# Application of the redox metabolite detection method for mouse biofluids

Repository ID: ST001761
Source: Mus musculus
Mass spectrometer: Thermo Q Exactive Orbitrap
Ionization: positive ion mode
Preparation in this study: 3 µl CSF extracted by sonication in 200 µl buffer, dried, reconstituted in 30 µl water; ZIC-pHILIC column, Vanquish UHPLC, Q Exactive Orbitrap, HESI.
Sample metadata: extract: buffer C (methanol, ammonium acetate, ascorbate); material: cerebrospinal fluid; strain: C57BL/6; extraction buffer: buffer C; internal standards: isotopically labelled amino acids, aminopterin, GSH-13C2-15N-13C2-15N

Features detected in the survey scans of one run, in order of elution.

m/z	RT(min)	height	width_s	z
155.047	0.85	2.0e4	11	-
87.044	0.85	1.9e4	8	-
126.128	0.87	2.6e4	17	-
322.910	0.87	2.2e4	33	-
866.811	0.87	2.2e4	9	-
163.112	0.87	2.0e4	12	-
405.299	0.90	2.8e4	57	-
200.201	0.90	2.4e4	15	-
168.158	0.92	2.4e4	21	-
136.087	0.92	2.3e4	15	-
166.134	0.92	2.2e4	11	-
74.080	0.97	3.6e4	23	-
191.128	0.97	2.5e4	29	-
279.180	0.97	2.2e4	15	-
193.108	0.97	1.9e4	17	-
217.107	1.00	2.6e4	11	-
127.050	1.00	2.6e4	11	-
138.066	1.00	2.4e4	11	-
98.096	1.00	1.9e4	12	-
251.046	1.02	3.2e4	54	-
436.304	1.02	2.8e4	60	-
346.310	1.02	2.6e4	51	-
247.226	1.02	2.6e4	23	-
425.363	1.02	2.1e4	18	-
113.071	1.02	2.1e4	11	-
193.159	1.02	2.0e4	11	-
496.420	1.05	3.2e4	56	-
892.827	1.05	3.0e4	12	-
121.040	1.05	2.8e4	68	-
274.910	1.05	2.5e4	42	-
169.122	1.07	4.0e4	130	-
177.113	1.07	2.6e4	17	-
332.999	1.07	2.5e4	33	-
275.258	1.07	2.4e4	45	-
657.584	1.10	3.6e4	71	-
355.284	1.10	2.9e4	68	-
616.477	1.10	2.6e4	20	-
164.136	1.10	2.5e4	21	-
444.404	1.12	2.8e4	48	-
185.154	1.12	2.8e4	39	-
853.800	1.12	2.7e4	56	-
305.171	1.12	2.5e4	38	-
535.265	1.12	2.3e4	11	-
168.113	1.12	2.1e4	27	-
907.847	1.15	4.0e4	92	-
863.786	1.15	3.6e4	122	-
654.565	1.15	2.9e4	29	-
183.101	1.15	2.7e4	9	-
223.063	1.15	2.7e4	18	-
131.085	1.15	2.6e4	32	-
278.247	1.15	2.5e4	51	-
143.081	1.15	2.3e4	20	-
574.494	1.15	2.3e4	11	-
207.124	1.15	2.1e4	8	-
128.082	1.15	2.1e4	18	-
183.138	1.15	1.9e4	18	-
682.596	1.17	3.1e4	48	-
621.438	1.17	3.1e4	20	-
138.091	1.17	3.1e4	92	-
127.075	1.17	2.8e4	91	-
206.067	1.17	2.6e4	75	-
280.162	1.17	2.5e4	24	-
860.767	1.17	2.3e4	8	-
123.080	1.17	2.3e4	8	-
336.105	1.17	2.2e4	44	-
188.129	1.20	2.5e4	44	-
251.070	1.20	2.1e4	20	-
710.627	1.22	2.5e4	45	-
332.005	1.22	2.4e4	21	-
782.720	1.25	3.3e4	84	1
266.914	1.25	2.8e4	75	-
125.096	1.27	3.0e4	15	-
483.408	1.27	2.3e4	21	-
404.236	1.27	2.2e4	12	-
142.086	1.27	2.1e4	21	-
141.066	1.30	2.8e4	45	-
362.210	1.30	2.3e4	20	-
291.252	1.32	2.5e4	71	-
333.299	1.32	2.5e4	47	-
177.113	1.32	2.4e4	33	-
769.707	1.32	2.3e4	27	-
866.811	1.32	2.1e4	23	-
220.199	1.32	1.7e4	15	-
872.767	1.35	3.1e4	72	-
780.705	1.35	2.7e4	14	-
217.107	1.37	2.6e4	23	-
835.756	1.40	2.8e4	107	-
535.264	1.40	2.4e4	27	-
448.350	1.40	2.4e4	18	-
163.098	1.40	2.1e4	8	-
339.311	1.42	7.3e4	62	-
322.258	1.42	3.8e4	57	-
308.279	1.42	3.6e4	133	-
203.143	1.42	2.5e4	27	-
193.159	1.42	2.3e4	17	-
154.086	1.42	2.2e4	11	-
229.086	1.45	2.9e4	69	-
183.102	1.45	2.6e4	24	-
285.200	1.45	2.1e4	15	-
314.146	1.45	1.8e4	15	-
180.110	1.45	1.8e4	15	-
226.097	1.47	2.8e4	39	-
118.086	1.47	2.7e4	32	-
123.080	1.47	2.6e4	24	-
126.091	1.47	2.1e4	11	-
293.195	1.47	1.9e4	9	-
234.917	1.50	4.5e4	128	-
277.237	1.50	2.8e4	27	-
127.112	1.52	2.4e4	21	-
164.067	1.55	2.7e4	86	-
157.122	1.55	2.2e4	21	-
880.825	1.57	3.6e4	107	-
79.021	1.57	2.5e4	41	-
344.892	1.57	2.3e4	15	-
146.154	1.57	2.1e4	17	-
91.054	1.57	2.0e4	12	-
304.204	1.57	1.8e4	15	-
153.127	1.60	3.3e4	95	-
237.169	1.60	3.2e4	81	-
138.103	1.60	2.9e4	33	-
898.782	1.60	2.8e4	17	-
143.081	1.60	2.4e4	33	-
167.082	1.60	2.4e4	17	-
120.044	1.60	2.2e4	30	-
212.164	1.60	1.8e4	9	-
174.992	1.65	3.8e4	323	-
337.296	1.65	2.9e4	81	-
574.494	1.65	2.2e4	30	-
892.828	1.68	2.8e4	32	-
404.235	1.68	2.5e4	15	-
141.066	1.68	2.5e4	9	-
158.190	1.68	2.2e4	23	-
466.410	1.68	2.1e4	11	-
866.811	1.70	2.7e4	21	-
464.144	1.73	2.8e4	18	-
139.075	1.73	2.4e4	48	-
372.319	1.73	2.3e4	18	-
280.162	1.73	2.2e4	21	-
769.709	1.73	2.0e4	11	-
168.123	1.75	3.6e4	97	-
422.337	1.75	3.4e4	97	-
891.817	1.75	2.2e4	8	-
215.164	1.78	2.0e4	14	-
628.193	1.80	6.0e4	11	-
702.212	1.80	5.4e4	9	-
554.175	1.80	4.4e4	9	-
556.441	1.80	4.3e4	62	-
776.230	1.80	4.3e4	8	-
850.249	1.80	4.0e4	9	1
285.200	1.80	3.5e4	15	-
168.946	1.80	3.3e4	81	-
364.136	1.80	3.1e4	97	-
665.465	1.80	3.1e4	8	-
144.065	1.80	2.5e4	20	-
752.513	1.80	2.2e4	12	-
459.415	1.80	1.9e4	15	-
241.154	1.83	3.3e4	103	-
337.143	1.83	2.7e4	36	-
934.872	1.83	2.2e4	33	-
371.100	1.85	8.2e4	9	-
612.181	1.85	7.0e4	30	-
335.010	1.85	5.8e4	6	-
297.082	1.85	4.4e4	17	-
391.073	1.85	4.0e4	6	-
358.201	1.85	3.4e4	91	-
445.119	1.85	3.1e4	91	-
539.163	1.85	2.9e4	17	-
444.308	1.85	2.8e4	42	-
463.130	1.85	2.5e4	8	-
183.138	1.85	2.2e4	36	-
760.218	1.88	3.6e4	17	-
306.300	1.88	3.3e4	71	-
654.565	1.88	3.0e4	56	-
422.383	1.88	2.6e4	24	-
196.126	1.88	2.1e4	21	-
223.063	1.90	5.4e4	26	-
505.411	1.90	4.6e4	15	-
393.258	1.90	3.7e4	8	-
322.909	1.90	2.7e4	38	-
392.254	1.90	2.7e4	8	-
172.097	1.90	2.3e4	15	-
684.201	1.93	8.3e4	33	1
465.343	1.93	5.8e4	9	-
417.040	1.93	3.3e4	32	3
185.153	1.93	2.7e4	27	-
333.299	1.93	2.5e4	24	-
131.085	1.93	2.2e4	23	-
195.185	1.93	2.0e4	14	-
288.180	1.95	5.5e4	12	-
299.161	1.95	4.5e4	8	-
360.237	1.95	3.4e4	6	-
400.253	1.95	3.3e4	118	-
621.439	1.95	3.2e4	41	-
370.431	1.95	2.9e4	41	-
203.143	1.95	2.6e4	26	-
229.086	1.95	2.4e4	12	-
260.149	1.98	1.0e5	9	-
243.122	1.98	9.8e4	9	-
256.263	1.98	9.5e4	17	-
338.341	1.98	5.2e4	30	-
